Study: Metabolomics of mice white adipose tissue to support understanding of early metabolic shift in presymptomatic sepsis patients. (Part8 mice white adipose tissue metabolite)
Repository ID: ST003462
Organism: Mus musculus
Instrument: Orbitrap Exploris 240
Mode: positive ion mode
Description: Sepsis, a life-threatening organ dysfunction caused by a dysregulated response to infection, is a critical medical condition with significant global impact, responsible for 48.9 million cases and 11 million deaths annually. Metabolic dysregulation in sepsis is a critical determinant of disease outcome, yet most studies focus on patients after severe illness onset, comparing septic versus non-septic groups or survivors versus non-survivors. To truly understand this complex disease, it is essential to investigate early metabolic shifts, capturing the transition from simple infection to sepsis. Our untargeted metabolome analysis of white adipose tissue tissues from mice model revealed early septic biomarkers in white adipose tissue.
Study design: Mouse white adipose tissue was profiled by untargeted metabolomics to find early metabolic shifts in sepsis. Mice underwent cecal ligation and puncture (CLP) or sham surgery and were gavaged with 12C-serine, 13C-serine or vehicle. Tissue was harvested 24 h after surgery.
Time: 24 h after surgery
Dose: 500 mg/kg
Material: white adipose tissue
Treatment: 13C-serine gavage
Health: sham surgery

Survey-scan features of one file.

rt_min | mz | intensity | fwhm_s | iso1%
0.72 | 480.836 | 1.1e5 | 49 | -
0.72 | 464.825 | 5.0e4 | 52 | -
0.75 | 72.961 | 5.1e4 | 46 | -
0.76 | 172.992 | 1.8e5 | 52 | -
0.76 | 265.889 | 5.1e4 | 57 | -
0.78 | 464.722 | 5.0e4 | 44 | -
0.82 | 463.808 | 7.2e4 | 40 | -
0.83 | 282.883 | 1.1e5 | 54 | -
0.83 | 281.899 | 7.8e4 | 53 | -
0.87 | 264.873 | 2.7e5 | 56 | 6
0.87 | 263.889 | 2.3e5 | 55 | -
0.87 | 363.790 | 5.7e4 | 55 | -
0.91 | 318.792 | 6.4e4 | 44 | -
0.92 | 129.139 | 4.5e5 | 5 | -
0.92 | 305.148 | 9.1e4 | 4 | -
0.92 | 265.145 | 8.6e4 | 3 | -
0.92 | 114.066 | 7.5e4 | 31 | -
0.92 | 303.148 | 6.9e4 | 3 | -
0.92 | 204.220 | 6.7e4 | 3 | -
0.92 | 112.112 | 5.7e4 | 6 | -
0.92 | 293.119 | 5.4e4 | 3 | -
0.92 | 217.239 | 5.2e4 | 3 | -
0.96 | 73.969 | 2.7e5 | 59 | -
0.96 | 248.090 | 1.3e5 | 4 | -
0.96 | 162.956 | 1.2e5 | 23 | -
0.96 | 75.092 | 6.4e4 | 3 | -
0.96 | 252.897 | 6.3e4 | 37 | -
0.96 | 208.087 | 5.2e4 | 3 | -
0.97 | 322.879 | 5.6e4 | 44 | -
0.97 | 160.181 | 4.9e4 | 5 | -
1.02 | 148.976 | 5.1e5 | 4 | -
1.02 | 130.965 | 4.9e5 | 4 | -
1.02 | 248.900 | 4.7e5 | 4 | -
1.02 | 102.970 | 4.6e5 | 2 | -
1.02 | 232.928 | 2.5e5 | 3 | -
1.02 | 116.986 | 2.1e5 | 4 | -
1.02 | 119.019 | 2.1e5 | 4 | -
1.02 | 230.890 | 1.4e5 | 4 | -
1.02 | 216.951 | 1.2e5 | 2 | -
1.02 | 105.003 | 1.0e5 | 4 | 14
1.02 | 86.993 | 1.0e5 | 4 | -
1.02 | 214.918 | 9.7e4 | 2 | -
1.02 | 134.996 | 9.5e4 | 3 | -
1.02 | 266.911 | 8.9e4 | 4 | -
1.02 | 101.008 | 8.1e4 | 3 | -
1.02 | 132.998 | 8.0e4 | 4 | -
1.02 | 166.986 | 7.1e4 | 4 | -
1.02 | 247.916 | 6.4e4 | 4 | -
1.02 | 378.858 | 6.2e4 | 4 | -
1.02 | 120.981 | 5.5e4 | 4 | -
1.02 | 506.778 | 5.3e4 | 4 | -
1.02 | 88.953 | 5.3e4 | 4 | -
1.03 | 72.081 | 2.9e5 | 4 | -
1.06 | 189.073 | 2.4e5 | 6 | -
1.06 | 115.037 | 1.8e5 | 3 | -
1.06 | 236.072 | 5.4e4 | 5 | -
1.08 | 304.894 | 5.4e5 | 2 | -
1.08 | 95.060 | 3.3e5 | 4 | -
1.08 | 147.113 | 2.0e5 | 4 | -
1.08 | 168.919 | 1.2e5 | 3 | -
1.08 | 261.037 | 1.2e5 | 5 | -
1.08 | 253.910 | 5.7e4 | 3 | -
1.09 | 258.899 | 4.2e5 | 2 | -
1.09 | 180.904 | 3.8e5 | 2 | -
1.09 | 142.948 | 3.3e5 | 2 | -
1.09 | 236.907 | 3.2e5 | 3 | -
1.09 | 156.042 | 1.9e5 | 3 | -
1.09 | 283.019 | 1.8e5 | 4 | -
1.09 | 191.077 | 1.6e5 | 3 | -
1.09 | 140.068 | 1.5e5 | 3 | -
1.09 | 169.095 | 1.2e5 | 3 | -
1.09 | 207.051 | 9.8e4 | 3 | -
1.09 | 84.911 | 8.8e4 | 4 | -
1.09 | 205.047 | 7.6e4 | 3 | -
1.09 | 306.894 | 6.8e4 | 3 | -
1.09 | 185.115 | 5.8e4 | 4 | -
1.09 | 173.078 | 5.5e4 | 4 | -
1.10 | 96.922 | 2.6e5 | 2 | -
1.10 | 120.966 | 1.7e5 | 3 | -
1.10 | 297.035 | 7.2e4 | 3 | -
1.11 | 82.945 | 2.1e5 | 3 | -
1.11 | 275.053 | 2.0e5 | 4 | -
1.11 | 142.026 | 1.2e5 | 4 | -
1.12 | 383.116 | 4.9e5 | 2 | -
1.12 | 76.039 | 3.1e5 | 3 | -
1.12 | 181.071 | 1.3e5 | 2 | -
1.12 | 107.930 | 1.2e5 | 4 | -
1.12 | 98.984 | 1.1e5 | 4 | -
1.12 | 109.028 | 1.1e5 | 3 | -
1.12 | 243.026 | 1.1e5 | 4 | -
1.12 | 185.960 | 1.1e5 | 3 | -
1.12 | 241.031 | 8.0e4 | 3 | -
1.12 | 253.008 | 7.8e4 | 3 | -
1.12 | 97.028 | 7.0e4 | 3 | -
1.12 | 127.039 | 5.2e4 | 6 | -
1.14 | 133.061 | 4.6e5 | 3 | -
1.14 | 189.160 | 3.8e5 | 3 | -
1.14 | 170.092 | 3.6e5 | 3 | -
1.14 | 169.986 | 3.6e5 | 3 | -
1.14 | 108.011 | 2.3e5 | 3 | -
